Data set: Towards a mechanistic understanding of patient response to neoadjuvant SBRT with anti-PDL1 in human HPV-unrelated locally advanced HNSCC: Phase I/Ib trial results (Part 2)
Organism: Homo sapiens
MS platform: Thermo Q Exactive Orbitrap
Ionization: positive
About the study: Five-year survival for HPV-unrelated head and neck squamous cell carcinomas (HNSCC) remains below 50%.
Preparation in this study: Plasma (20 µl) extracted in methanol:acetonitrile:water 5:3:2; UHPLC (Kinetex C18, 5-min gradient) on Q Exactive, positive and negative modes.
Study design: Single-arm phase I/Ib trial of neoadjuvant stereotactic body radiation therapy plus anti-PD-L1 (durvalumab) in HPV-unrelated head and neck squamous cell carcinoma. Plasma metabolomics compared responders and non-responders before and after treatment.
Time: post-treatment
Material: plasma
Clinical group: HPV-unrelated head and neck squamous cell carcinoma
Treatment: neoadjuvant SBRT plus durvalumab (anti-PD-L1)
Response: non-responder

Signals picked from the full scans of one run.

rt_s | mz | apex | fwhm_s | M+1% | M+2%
37 | 426.928 | 3.5e5 | 3 | - | -
37 | 453.889 | 3.3e5 | 1 | - | -
37 | 104.532 | 3.0e5 | 2 | - | -
37 | 320.923 | 2.6e5 | 2 | - | -
37 | 143.011 | 2.4e5 | 3 | - | -
37 | 79.516 | 2.0e5 | 2 | - | -
37 | 173.078 | 1.8e5 | 3 | - | -
37 | 111.537 | 1.7e5 | 4 | - | -
37 | 74.975 | 1.6e5 | 2 | - | -
37 | 88.525 | 1.6e5 | 1 | - | -
37 | 70.511 | 1.5e5 | 3 | - | -
37 | 92.024 | 1.4e5 | 3 | - | -
37 | 175.003 | 1.3e5 | 3 | - | -
37 | 668.834 | 4.1e5 | 1 | - | -
37 | 300.915 | 4.0e5 | 2 | - | -
37 | 570.828 | 3.9e5 | 1 | - | -
37 | 638.815 | 3.4e5 | 1 | - | -
37 | 292.914 | 3.3e5 | 1 | - | -
37 | 606.864 | 3.2e5 | 1 | - | -
37 | 113.035 | 2.7e5 | 3 | - | -
37 | 106.029 | 2.7e5 | 2 | - | -
37 | 157.028 | 2.1e5 | 2 | - | -
37 | 239.031 | 2.1e5 | 2 | - | -
37 | 742.838 | 2.1e5 | 1 | - | -
37 | 253.047 | 1.9e5 | 1 | - | -
37 | 103.532 | 1.7e5 | 2 | - | -
37 | 321.034 | 1.5e5 | 2 | - | -
37 | 278.893 | 1.5e5 | 3 | - | -
37 | 298.878 | 1.5e5 | 1 | - | -
37 | 336.912 | 1.4e5 | 1 | - | -
37 | 157.083 | 1.2e5 | 3 | - | -
37 | 206.954 | 1.2e5 | 2 | - | -
37 | 158.049 | 1.0e5 | 3 | - | -
37 | 826.803 | 4.1e5 | 1 | - | -
37 | 306.893 | 3.8e5 | 2 | - | -
37 | 900.807 | 3.7e5 | 1 | - | -
37 | 916.782 | 3.3e5 | 1 | - | -
37 | 317.115 | 3.0e5 | 3 | - | -
37 | 456.844 | 3.0e5 | 1 | - | -
37 | 674.851 | 2.7e5 | 1 | - | -
37 | 524.832 | 2.5e5 | 1 | - | -
37 | 592.819 | 2.4e5 | 1 | - | -
37 | 660.806 | 2.3e5 | 1 | - | -
37 | 177.996 | 2.1e5 | 2 | - | -
37 | 374.881 | 2.0e5 | 1 | - | -
37 | 388.857 | 2.0e5 | 1 | - | -
37 | 612.881 | 1.8e5 | 1 | - | -
37 | 129.052 | 1.7e5 | 3 | - | -
37 | 442.868 | 1.6e5 | 1 | - | -
37 | 238.907 | 1.1e5 | 1 | - | -
38 | 848.794 | 4.1e5 | 1 | - | -
38 | 193.035 | 2.3e5 | 2 | - | -
38 | 381.023 | 2.1e5 | 2 | - | -
38 | 968.796 | 2.1e5 | 1 | - | -
38 | 646.832 | 1.0e5 | 2 | - | -
38 | 676.856 | 4.0e5 | 1 | - | -
38 | 684.843 | 3.9e5 | 1 | - | -
38 | 744.843 | 3.9e5 | 1 | - | -
38 | 974.813 | 3.7e5 | 1 | - | -
38 | 270.977 | 3.4e5 | 2 | - | -
38 | 336.015 | 2.7e5 | 1 | - | -
38 | 205.092 | 2.7e5 | 2 | - | -
38 | 245.048 | 2.7e5 | 2 | - | -
38 | 183.110 | 2.5e5 | 3 | - | -
38 | 201.089 | 2.3e5 | 3 | - | -
38 | 449.010 | 2.0e5 | 2 | - | -
38 | 329.009 | 1.8e5 | 1 | - | -
38 | 343.025 | 1.8e5 | 1 | - | -
38 | 268.028 | 1.7e5 | 1 | - | -
38 | 286.951 | 1.2e5 | 1 | - | -
38 | 108.949 | 4.1e5 | 2 | - | -
38 | 464.858 | 3.8e5 | 2 | - | -
38 | 176.936 | 3.4e5 | 2 | - | -
38 | 608.868 | 3.3e5 | 1 | - | -
38 | 396.871 | 3.2e5 | 2 | - | -
38 | 532.846 | 2.5e5 | 1 | - | -
38 | 175.144 | 2.5e5 | 3 | - | -
38 | 105.042 | 2.0e5 | 2 | - | -
38 | 216.014 | 2.0e5 | 2 | - | -
38 | 192.910 | 1.8e5 | 1 | - | -
38 | 328.884 | 1.7e5 | 1 | - | -
38 | 197.101 | 1.6e5 | 2 | - | -
38 | 132.987 | 1.3e5 | 2 | - | -
38 | 872.788 | 1.2e5 | 2 | - | -
39 | 682.800 | 3.8e5 | 1 | - | -
39 | 896.794 | 3.5e5 | 1 | - | -
39 | 912.768 | 3.3e5 | 1 | - | -
39 | 750.787 | 3.1e5 | 1 | - | -
39 | 818.775 | 2.9e5 | 1 | - | -
39 | 263.013 | 2.5e5 | 2 | - | -
39 | 79.990 | 2.1e5 | 2 | - | -
39 | 276.871 | 1.8e5 | 1 | - | -
39 | 188.176 | 1.8e5 | 2 | - | -
39 | 306.976 | 1.4e5 | 2 | - | -
39 | 150.977 | 1.1e5 | 2 | - | -
39 | 452.855 | 1.1e5 | 2 | - | -
39 | 548.826 | 3.8e5 | 1 | - | -
39 | 84.911 | 2.7e5 | 2 | - | -
39 | 165.988 | 2.4e5 | 1 | - | -
39 | 100.917 | 2.1e5 | 1 | - | -
39 | 116.891 | 1.9e5 | 1 | - | -
39 | 121.974 | 1.0e5 | 1 | - | -
40 | 152.032 | 3.9e5 | 2 | - | -
40 | 185.960 | 3.9e5 | 2 | - | -
40 | 308.954 | 3.4e5 | 1 | - | -
40 | 155.043 | 3.1e5 | 2 | - | -
40 | 180.003 | 3.0e5 | 1 | - | -
40 | 228.813 | 3.0e5 | 1 | - | -
40 | 142.901 | 2.5e5 | 1 | - | -
40 | 266.969 | 2.2e5 | 1 | - | -
40 | 238.862 | 2.2e5 | 1 | - | -
40 | 298.052 | 2.1e5 | 4 | - | -
40 | 221.042 | 3.8e5 | 1 | - | -
40 | 222.888 | 3.6e5 | 2 | - | -
40 | 170.854 | 3.3e5 | 1 | - | -
40 | 214.058 | 3.0e5 | 2 | - | -
40 | 172.851 | 2.9e5 | 1 | - | -
40 | 170.042 | 2.9e5 | 2 | - | -
40 | 271.964 | 2.7e5 | 1 | - | -
40 | 207.998 | 2.3e5 | 1 | - | -
40 | 88.039 | 1.8e5 | 2 | - | -
40 | 265.023 | 1.6e5 | 3 | - | -
40 | 178.008 | 1.1e5 | 2 | - | -
40 | 79.042 | 3.3e5 | 3 | - | -
41 | 418.998 | 3.9e5 | 1 | - | -
41 | 365.105 | 3.6e5 | 2 | - | -
41 | 434.973 | 2.7e5 | 1 | - | -
41 | 381.025 | 2.4e5 | 2 | - | -
41 | 276.119 | 1.9e5 | 2 | - | -
41 | 494.975 | 1.7e5 | 3 | - | -
41 | 103.050 | 1.4e5 | 6 | - | -
41 | 271.089 | 3.9e5 | 2 | - | -
41 | 179.048 | 3.8e5 | 2 | - | -
41 | 369.009 | 3.7e5 | 2 | - | -
41 | 117.068 | 3.3e5 | 2 | - | -
41 | 161.064 | 3.0e5 | 1 | - | -
41 | 390.991 | 2.7e5 | 3 | - | -
41 | 141.066 | 2.5e5 | 2 | - | -
41 | 479.001 | 2.5e5 | 3 | - | -
41 | 143.118 | 2.4e5 | 2 | - | -
41 | 171.076 | 2.3e5 | 3 | - | -
41 | 255.037 | 1.8e5 | 3 | - | -
41 | 279.055 | 1.5e5 | 3 | - | -
41 | 370.052 | 1.2e5 | 2 | - | -
41 | 170.117 | 4.0e5 | 1 | - | -
41 | 202.118 | 3.8e5 | 1 | - | -
41 | 176.128 | 3.7e5 | 1 | - | -
41 | 181.072 | 3.7e5 | 2 | - | -
41 | 354.011 | 3.7e5 | 2 | - | -
41 | 123.055 | 3.7e5 | 2 | - | -
41 | 104.053 | 3.7e5 | 1 | - | -
41 | 180.102 | 3.6e5 | 1 | - | -
41 | 230.990 | 3.5e5 | 1 | - | -
41 | 189.123 | 3.5e5 | 2 | - | -
41 | 139.050 | 2.9e5 | 1 | - | -
41 | 366.058 | 2.9e5 | 2 | - | -
41 | 173.092 | 2.9e5 | 1 | - | -
41 | 226.045 | 2.9e5 | 2 | - | -
41 | 267.058 | 2.7e5 | 2 | - | -
41 | 212.999 | 2.7e5 | 2 | - | -
41 | 110.060 | 2.7e5 | 1 | - | -
41 | 328.101 | 2.7e5 | 1 | - | -
41 | 307.112 | 2.5e5 | 1 | - | -
41 | 174.112 | 2.4e5 | 2 | - | -
41 | 200.128 | 2.3e5 | 1 | - | -
41 | 286.932 | 2.3e5 | 2 | - | -
41 | 245.076 | 2.3e5 | 2 | - | -
41 | 391.986 | 2.2e5 | 2 | - | -
41 | 462.175 | 2.1e5 | 1 | - | -
41 | 149.060 | 2.1e5 | 2 | - | -
41 | 258.979 | 2.1e5 | 2 | - | -
41 | 112.039 | 2.1e5 | 1 | - | -
41 | 375.993 | 2.0e5 | 2 | - | -
41 | 170.032 | 1.8e5 | 2 | - | -
41 | 124.036 | 1.5e5 | 3 | - | -
41 | 83.022 | 1.1e5 | 2 | - | -
42 | 263.123 | 3.5e5 | 1 | - | -
42 | 252.971 | 3.3e5 | 3 | - | -
42 | 209.092 | 3.2e5 | 1 | - | -
42 | 119.049 | 2.8e5 | 1 | - | -
42 | 310.976 | 2.7e5 | 2 | - | -
42 | 282.119 | 2.7e5 | 1 | - | -
42 | 199.082 | 2.5e5 | 2 | - | -
42 | 157.097 | 2.2e5 | 2 | - | -
42 | 162.058 | 2.1e5 | 1 | - | -
42 | 219.097 | 1.8e5 | 3 | - | -
42 | 230.095 | 1.7e5 | 3 | - | -
42 | 443.165 | 1.5e5 | 2 | - | -
42 | 156.102 | 1.4e5 | 1 | - | -
42 | 329.095 | 1.3e5 | 6 | - | -
42 | 704.045 | 1.0e5 | 4 | - | -
42 | 101.060 | 8.7e4 | 3 | - | -
42 | 472.994 | 2.5e5 | 3 | - | -
42 | 261.131 | 2.0e5 | 2 | - | -
42 | 451.013 | 1.7e5 | 3 | - | -
42 | 332.957 | 1.7e5 | 2 | - | -
42 | 173.078 | 1.6e5 | 2 | - | -
42 | 186.539 | 1.6e5 | 4 | - | -
42 | 124.087 | 9.2e4 | 5 | - | -
42 | 201.087 | 9.1e4 | 4 | - | -
42 | 158.922 | 3.5e5 | 2 | - | -
42 | 132.987 | 3.2e5 | 1 | - | -
42 | 186.981 | 2.8e5 | 2 | - | -
42 | 301.141 | 2.4e5 | 2 | - | -
42 | 134.045 | 2.3e5 | 4 | - | -
42 | 146.060 | 2.0e5 | 2 | - | -
42 | 181.026 | 1.7e5 | 2 | - | -
42 | 122.547 | 1.6e5 | 4 | - | -
42 | 97.991 | 1.5e5 | 4 | - | -
42 | 232.027 | 1.4e5 | 1 | - | -
42 | 243.053 | 1.2e5 | 2 | - | -
42 | 195.122 | 1.2e5 | 3 | - | -
43 | 383.964 | 3.4e5 | 3 | - | -
43 | 393.979 | 3.2e5 | 2 | - | -
43 | 216.981 | 3.2e5 | 1 | - | -
43 | 405.946 | 3.0e5 | 2 | - | -
43 | 180.087 | 2.3e5 | 2 | - | -
43 | 151.035 | 2.3e5 | 2 | - | -
43 | 90.507 | 2.3e5 | 3 | - | -
43 | 405.964 | 2.0e5 | 6 | - | -
43 | 387.970 | 1.9e5 | 2 | - | -
43 | 123.040 | 1.8e5 | 8 | - | -
43 | 239.149 | 1.7e5 | 1 | - | -
43 | 139.018 | 1.7e5 | 2 | - | -
43 | 465.968 | 1.7e5 | 2 | - | -
43 | 351.019 | 1.4e5 | 2 | - | -
43 | 246.169 | 1.4e5 | 4 | - | -
43 | 198.862 | 1.4e5 | 1 | - | -
43 | 91.006 | 1.3e5 | 2 | - | -
43 | 120.966 | 1.3e5 | 2 | - | -
43 | 159.092 | 1.3e5 | 2 | - | -
43 | 177.952 | 1.2e5 | 1 | - | -
43 | 84.057 | 1.2e5 | 1 | - | -
43 | 184.073 | 1.2e5 | 2 | - | -
43 | 487.949 | 1.1e5 | 3 | - | -
43 | 218.984 | 1.1e5 | 2 | - | -
43 | 211.069 | 1.0e5 | 3 | - | -
43 | 196.865 | 1.0e5 | 2 | - | -
43 | 409.953 | 9.6e4 | 1 | - | -
43 | 686.069 | 9.5e4 | 6 | - | -
43 | 114.893 | 8.3e4 | 1 | - | -
43 | 698.034 | 8.1e4 | 4 | - | -
43 | 201.984 | 7.5e4 | 2 | - | -
43 | 111.039 | 3.3e5 | 3 | - | -
43 | 339.037 | 2.6e5 | 7 | - | -
43 | 217.979 | 2.2e5 | 7 | - | -
43 | 324.001 | 1.2e5 | 7 | - | -
43 | 171.100 | 9.5e4 | 2 | - | -
43 | 158.154 | 7.6e4 | 7 | - | -
43 | 86.060 | 3.8e5 | 4 | - | -
43 | 631.157 | 1.8e5 | 2 | - | -
43 | 943.223 | 1.2e5 | 3 | - | -
43 | 921.240 | 1.2e5 | 4 | - | -
43 | 647.127 | 8.4e4 | 2 | - | -
44 | 88.039 | 2.7e5 | 10 | - | -
44 | 159.113 | 9.0e4 | 1 | - | -
44 | 196.091 | 6.2e4 | 4 | - | -
44 | 140.011 | 3.2e5 | 6 | - | -
44 | 191.102 | 1.7e5 | 10 | - | -
44 | 146.044 | 1.5e5 | 10 | - | -
44 | 210.127 | 1.3e5 | 8 | - | -
44 | 365.995 | 1.1e5 | 7 | - | -
44 | 915.232 | 6.5e4 | 1 | - | -
44 | 98.096 | 6.1e4 | 4 | - | -
44 | 86.060 | 3.3e5 | 2 | - | -
44 | 419.941 | 1.1e5 | 6 | - | -
44 | 758.058 | 1.1e5 | 4 | - | -
44 | 175.031 | 9.5e4 | 4 | - | -
44 | 85.078 | 9.1e4 | 2 | - | -
44 | 974.152 | 9.0e4 | 2 | - | -
44 | 685.071 | 8.1e4 | 3 | - | -
44 | 255.231 | 7.8e4 | 2 | - | -
44 | 297.107 | 7.0e4 | 4 | - | -
44 | 137.046 | 6.3e4 | 2 | - | -
44 | 404.970 | 5.5e4 | 2 | - | -
44 | 610.148 | 4.9e4 | 6 | - | -
45 | 161.064 | 2.7e5 | 9 | - | -
45 | 156.984 | 1.9e5 | 4 | - | -
45 | 263.087 | 1.6e5 | 5 | - | -
45 | 631.803 | 1.4e5 | 3 | - | -
45 | 417.962 | 1.3e5 | 6 | - | -
45 | 713.066 | 1.3e5 | 2 | - | -
45 | 75.947 | 1.2e5 | 5 | - | -
45 | 124.036 | 1.2e5 | 5 | - | -
45 | 148.043 | 1.0e5 | 2 | - | -
45 | 675.079 | 9.7e4 | 6 | - | -
45 | 200.906 | 7.4e4 | 1 | - | -
45 | 75.080 | 7.2e4 | 4 | - | -
45 | 104.053 | 7.0e4 | 2 | - | -
45 | 443.985 | 3.0e5 | 14 | - | -
45 | 114.055 | 2.2e5 | 12 | - | -
45 | 682.063 | 2.1e5 | 8 | - | -
45 | 203.102 | 1.5e5 | 13 | - | -
45 | 97.076 | 1.4e5 | 13 | - | -
45 | 419.958 | 1.0e5 | 5 | - | -
45 | 715.064 | 1.0e5 | 2 | - | -
45 | 429.021 | 8.5e4 | 4 | - | -
45 | 158.981 | 7.6e4 | 4 | - | -
45 | 711.070 | 7.5e4 | 2 | - | -
45 | 75.044 | 6.5e4 | 6 | - | -
45 | 168.960 | 6.3e4 | 2 | - | -
45 | 198.910 | 5.3e4 | 2 | - | -
45 | 382.988 | 3.9e5 | 5 | - | -
45 | 392.981 | 1.7e5 | 6 | - | -
45 | 169.086 | 3.6e4 | 3 | - | -
46 | 379.990 | 2.7e5 | 6 | - | -
46 | 353.026 | 1.5e5 | 6 | - | -
46 | 238.952 | 1.4e5 | 21 | - | -
46 | 674.076 | 3.4e5 | 7 | - | -
46 | 372.993 | 2.2e5 | 7 | - | -
46 | 623.136 | 2.0e5 | 6 | 29 | -
46 | 663.090 | 1.9e5 | 6 | - | -
46 | 899.258 | 1.1e5 | 5 | - | -
46 | 736.076 | 1.0e5 | 9 | - | -
46 | 933.198 | 9.2e4 | 7 | - | -
46 | 112.519 | 8.2e4 | 5 | - | -
46 | 406.976 | 7.5e4 | 5 | - | -
46 | 75.945 | 6.8e4 | 6 | - | -
46 | 956.177 | 6.7e4 | 5 | - | -
46 | 95.044 | 5.2e4 | 3 | - | -
46 | 952.172 | 1.8e5 | 6 | - | -
46 | 877.279 | 1.7e5 | 7 | - | -
46 | 299.104 | 1.6e5 | 7 | - | -
46 | 631.128 | 8.0e4 | 5 | - | -
46 | 388.020 | 6.5e4 | 14 | - | -
47 | 930.190 | 3.7e5 | 6 | - | -
47 | 384.994 | 3.5e5 | 6 | - | -
47 | 132.531 | 2.1e5 | 3 | - | -
47 | 122.547 | 1.8e5 | 2 | - | -
47 | 665.088 | 1.3e5 | 5 | - | -
47 | 676.075 | 1.2e5 | 6 | - | -
47 | 357.007 | 9.2e4 | 12 | - | -
47 | 634.104 | 8.7e4 | 9 | - | -
47 | 332.048 | 7.8e4 | 5 | - | -
47 | 649.099 | 7.6e4 | 4 | - | -
47 | 121.023 | 7.2e4 | 3 | - | -
47 | 111.055 | 5.3e4 | 4 | - | -
47 | 420.047 | 4.7e4 | 2 | - | -
47 | 143.081 | 3.8e5 | 15 | - | -
47 | 86.060 | 3.6e5 | 2 | - | -
47 | 236.957 | 3.2e5 | 19 | - | -
47 | 210.009 | 2.9e5 | 10 | - | -
47 | 385.991 | 2.7e5 | 14 | - | -
47 | 90.507 | 2.6e5 | 4 | - | -
47 | 386.990 | 2.2e5 | 6 | - | -
47 | 177.087 | 1.8e5 | 13 | - | -
47 | 112.519 | 1.5e5 | 1 | - | -
47 | 140.991 | 1.3e5 | 2 | - | -
47 | 135.101 | 1.2e5 | 3 | - | -
47 | 387.989 | 1.2e5 | 6 | - | -
47 | 123.532 | 9.2e4 | 2 | - | -
47 | 334.082 | 9.1e4 | 5 | - | -
47 | 132.035 | 7.6e4 | 5 | - | -
47 | 219.976 | 7.2e4 | 7 | - | -
47 | 680.060 | 5.9e4 | 5 | - | -
47 | 153.033 | 4.2e4 | 3 | - | -
47 | 133.993 | 4.0e4 | 5 | - | -
47 | 171.959 | 4.0e4 | 4 | - | -
47 | 168.982 | 2.1e5 | 12 | - | -
47 | 233.113 | 1.7e5 | 7 | - | -
47 | 124.956 | 1.7e5 | 5 | - | -
47 | 133.032 | 1.7e5 | 2 | - | -
47 | 140.068 | 4.9e4 | 4 | - | -
48 | 664.087 | 3.1e5 | 7 | - | -
48 | 108.023 | 1.7e5 | 10 | - | -
48 | 89.071 | 1.0e5 | 10 | - | -
48 | 155.003 | 9.4e4 | 8 | - | -
48 | 129.980 | 8.5e4 | 10 | - | -
48 | 171.006 | 8.4e4 | 9 | - | -
48 | 696.058 | 8.1e4 | 4 | - | -
48 | 391.284 | 7.7e4 | 59 | - | -
48 | 214.988 | 7.2e4 | 15 | - | -
48 | 415.032 | 7.0e4 | 6 | - | -
48 | 716.999 | 6.4e4 | 3 | - | -
48 | 173.080 | 6.1e4 | 3 | - | -
48 | 103.019 | 4.4e4 | 4 | - | -
48 | 216.019 | 4.1e4 | 5 | - | -
48 | 117.102 | 3.3e5 | 5 | - | -
48 | 135.003 | 2.2e5 | 3 | - | -
48 | 355.011 | 2.1e5 | 20 | - | -
48 | 609.146 | 1.9e5 | 4 | - | -
48 | 134.039 | 1.5e5 | 6 | - | -
48 | 931.192 | 1.4e5 | 6 | 36 | -
48 | 636.104 | 1.2e5 | 6 | - | -
48 | 363.996 | 1.1e5 | 5 | - | -
48 | 102.535 | 9.9e4 | 7 | - | -
48 | 72.044 | 6.9e4 | 12 | - | -
48 | 388.986 | 6.5e4 | 5 | - | -
48 | 406.030 | 6.4e4 | 11 | - | -
48 | 129.102 | 6.3e4 | 33 | - | -
48 | 901.235 | 5.6e4 | 3 | - | -
48 | 227.200 | 5.1e4 | 4 | - | -
48 | 112.024 | 4.3e4 | 3 | - | -
48 | 75.063 | 2.0e5 | 8 | - | -
48 | 130.988 | 1.5e5 | 9 | - | -
48 | 99.092 | 1.4e5 | 5 | - | -
48 | 120.025 | 1.0e5 | 5 | - | -
48 | 166.026 | 6.3e4 | 8 | - | -
48 | 165.956 | 5.2e4 | 5 | - | -
49 | 369.041 | 1.3e5 | 10 | - | -
